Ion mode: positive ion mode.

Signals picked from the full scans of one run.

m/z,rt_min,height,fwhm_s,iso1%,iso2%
712.607,15.73,1.8e1,4,-,-
514.502,15.73,1.7e1,4,-,-
110.020,15.73,1.3e1,4,-,-
681.651,15.73,1.3e1,4,-,-
365.249,15.74,6.8e1,5,-,-
646.576,15.74,5.5e1,13,-,-
654.543,15.74,3.4e1,5,-,-
531.239,15.74,2.6e1,5,-,-
660.588,15.75,5.3e1,4,-,-
700.602,15.75,3.0e1,7,-,-
427.280,15.75,2.6e1,4,-,-
665.623,15.75,2.5e1,5,-,-
927.147,15.75,2.2e1,7,-,-
229.132,15.75,1.4e1,3,-,-
136.021,15.75,1.3e1,10,-,-
591.509,15.75,4.3e1,4,-,-
471.225,15.75,3.5e1,3,-,-
651.591,15.75,3.4e1,8,-,-
597.569,15.75,2.9e1,5,-,-
573.341,15.75,2.5e1,8,-,-
456.422,15.75,1.6e1,3,-,-
635.575,15.76,3.9e1,6,-,-
657.551,15.76,2.7e1,6,-,-
527.490,15.76,2.5e1,5,-,-
1167.548,15.76,1.7e1,4,-,-
101.015,15.76,1.6e1,11,-,-
715.610,15.76,1.4e1,5,-,-
554.521,15.77,7.5e1,13,-,-
632.552,15.77,6.0e1,7,-,-
661.596,15.77,3.2e1,4,-,-
484.445,15.77,3.0e1,5,-,-
542.515,15.77,3.0e1,10,-,-
679.626,15.77,2.5e1,5,-,-
182.959,15.78,4.7e1,10,-,-
666.612,15.78,4.5e1,5,-,-
406.302,15.78,4.3e1,8,-,-
223.979,15.78,3.3e1,4,-,-
559.451,15.78,2.4e1,4,-,-
617.378,15.78,1.4e1,3,-,-
101.512,15.79,1.9e1,12,-,-
622.575,15.80,7.1e1,10,-,-
588.500,15.80,6.3e1,9,-,-
223.984,15.80,3.7e1,5,-,-
530.320,15.80,2.2e1,10,-,-
584.457,15.80,2.1e1,4,-,-
158.966,15.80,1.5e1,5,-,-
562.493,15.81,6.8e1,10,-,-
634.571,15.81,6.7e1,13,-,-
662.601,15.81,5.0e1,10,-,-
577.513,15.81,4.3e1,6,-,-
600.500,15.81,4.1e1,12,-,-
639.583,15.81,2.9e1,7,-,-
532.445,15.81,2.6e1,5,-,-
470.426,15.81,1.5e1,5,-,-
529.192,15.81,1.4e1,4,-,-
644.551,15.81,5.6e1,6,-,-
507.243,15.81,5.4e1,4,-,-
567.526,15.81,3.9e1,4,-,-
413.243,15.81,3.7e1,15,-,-
508.451,15.81,3.5e1,5,-,-
569.541,15.81,3.2e1,6,-,-
561.483,15.81,2.5e1,5,-,-
511.460,15.81,2.2e1,17,-,-
103.960,15.81,1.7e1,7,-,-
443.302,15.81,1.4e1,5,-,-
632.564,15.82,6.4e1,5,-,-
583.556,15.82,3.3e1,6,-,-
525.477,15.82,3.3e1,5,-,-
698.602,15.82,2.9e1,11,-,-
690.647,15.82,2.8e1,3,-,-
684.597,15.82,2.3e1,3,-,-
495.439,15.82,1.3e1,6,-,-
607.550,15.83,5.5e1,15,-,-
630.555,15.83,4.3e1,3,-,-
633.556,15.83,3.7e1,5,-,-
338.326,15.83,3.4e1,4,-,-
215.121,15.83,2.5e1,9,-,-
598.470,15.83,2.5e1,10,-,-
273.160,15.83,2.3e1,4,-,-
559.462,15.83,2.1e1,3,-,-
730.654,15.83,2.0e1,4,-,-
513.495,15.83,1.7e1,4,-,-
697.595,15.83,1.3e1,5,-,-
540.505,15.84,6.7e1,32,-,-
510.457,15.84,4.5e1,8,-,-
605.535,15.84,4.2e1,12,-,-
619.551,15.84,4.2e1,5,-,-
496.448,15.84,4.0e1,7,-,-
672.588,15.84,3.7e1,3,-,-
514.496,15.84,2.1e1,10,-,-
581.534,15.85,4.6e1,6,-,-
612.506,15.85,4.2e1,4,-,-
712.621,15.85,2.3e1,6,-,-
705.632,15.85,1.9e1,3,-,-
546.456,15.86,3.6e1,17,54,-
537.483,15.86,3.1e1,6,-,-
653.639,15.86,2.1e1,4,-,-
715.139,15.86,2.0e1,5,-,-
742.649,15.86,1.9e1,6,-,-
548.480,15.86,6.0e1,5,-,-
